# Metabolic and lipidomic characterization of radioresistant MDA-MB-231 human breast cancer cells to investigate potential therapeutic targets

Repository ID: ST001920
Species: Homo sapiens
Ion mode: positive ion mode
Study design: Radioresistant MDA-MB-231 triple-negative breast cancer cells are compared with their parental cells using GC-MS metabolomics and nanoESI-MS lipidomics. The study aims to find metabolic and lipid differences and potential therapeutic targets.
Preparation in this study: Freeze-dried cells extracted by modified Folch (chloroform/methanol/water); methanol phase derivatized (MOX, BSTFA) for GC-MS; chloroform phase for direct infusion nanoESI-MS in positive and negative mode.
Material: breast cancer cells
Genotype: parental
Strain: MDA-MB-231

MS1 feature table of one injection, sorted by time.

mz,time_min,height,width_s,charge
835.0,1.48,1.7e4,1,-
819.9,1.48,3.1e4,4,-
613.1,1.48,2.6e4,4,-
585.2,1.48,2.2e4,6,-
809.6,1.48,2.0e4,7,-
1071.8,1.48,1.6e4,9,-
762.4,1.49,3.1e4,9,-
563.1,1.49,2.9e4,5,-
522.5,1.49,1.9e4,4,-
504.5,1.49,1.7e4,3,-
608.8,1.49,3.0e4,13,-
611.4,1.49,2.2e4,1,-
612.6,1.49,1.9e4,5,-
798.8,1.49,1.7e4,2,-
576.7,1.49,2.3e4,6,-
797.7,1.49,2.1e4,7,-
896.0,1.49,1.9e4,5,1
1036.8,1.49,1.7e4,3,-
467.3,1.49,1.6e4,1,-
775.2,1.49,2.4e4,8,-
640.9,1.49,2.1e4,12,-
895.8,1.49,1.8e4,2,-
783.2,1.49,1.7e4,3,-
772.6,1.49,1.7e4,5,-
564.1,1.49,1.7e4,5,-
796.1,1.49,2.2e4,9,1
808.1,1.49,1.8e4,2,-
532.5,1.49,1.8e4,1,-
792.4,1.49,1.8e4,8,-
687.5,1.49,1.7e4,4,-
597.1,1.49,1.7e4,2,-
704.4,1.50,1.9e4,8,1
1168.5,1.50,1.9e4,16,-
1009.1,1.50,2.9e4,6,-
811.3,1.50,2.6e4,1,-
508.7,1.50,2.5e4,2,-
790.5,1.50,2.1e4,10,-
626.8,1.50,2.1e4,11,-
640.6,1.50,2.0e4,2,-
794.6,1.50,2.0e4,6,-
607.2,1.50,1.8e4,7,-
677.1,1.50,1.6e4,7,-
748.4,1.50,2.2e4,8,-
781.4,1.50,1.7e4,1,-
1026.7,1.50,1.6e4,1,-
820.6,1.50,3.1e4,3,-
895.6,1.50,2.2e4,12,-
831.3,1.50,2.0e4,2,-
748.7,1.50,1.9e4,3,-
630.8,1.50,1.9e4,8,-
750.3,1.50,1.8e4,8,-
828.3,1.50,1.8e4,4,-
1056.3,1.50,1.7e4,2,-
592.6,1.51,2.7e4,3,-
720.8,1.51,2.3e4,2,-
832.6,1.51,2.1e4,5,1
749.4,1.51,1.8e4,6,-
813.6,1.51,1.6e4,8,-
797.8,1.51,2.0e4,2,-
776.6,1.51,2.0e4,18,1
831.9,1.51,1.9e4,5,-
774.4,1.51,1.8e4,2,-
657.5,1.51,1.6e4,2,-
783.8,1.51,2.2e4,2,-
684.1,1.51,1.8e4,3,-
704.6,1.51,1.8e4,2,-
639.1,1.51,1.7e4,5,-
806.4,1.51,1.7e4,14,-
818.0,1.51,3.1e4,5,-
615.0,1.51,2.3e4,3,-
735.5,1.51,2.2e4,8,-
1128.0,1.51,1.7e4,1,-
686.1,1.51,1.6e4,2,-
752.3,1.51,1.6e4,1,-
796.6,1.51,2.3e4,2,-
734.0,1.51,2.1e4,1,-
508.6,1.51,2.1e4,2,-
719.5,1.51,1.9e4,10,-
642.3,1.51,1.8e4,7,-
578.9,1.52,2.8e4,6,-
685.1,1.52,1.8e4,4,-
585.1,1.52,1.7e4,5,-
1042.4,1.52,1.7e4,3,-
1043.1,1.52,1.6e4,13,-
706.5,1.52,2.6e4,5,-
812.5,1.52,1.7e4,5,-
630.9,1.52,1.6e4,12,-
730.6,1.52,1.6e4,4,-
816.9,1.52,2.7e4,15,-
612.4,1.52,2.5e4,5,-
622.7,1.52,2.0e4,7,-
774.8,1.52,1.9e4,0,-
1033.3,1.52,1.7e4,0,1
576.5,1.52,2.2e4,4,-
824.5,1.52,2.1e4,10,-
1035.3,1.52,1.8e4,2,-
1069.9,1.52,1.6e4,7,1
826.3,1.52,1.6e4,3,-
594.5,1.52,2.9e4,1,-
623.8,1.52,2.3e4,5,-
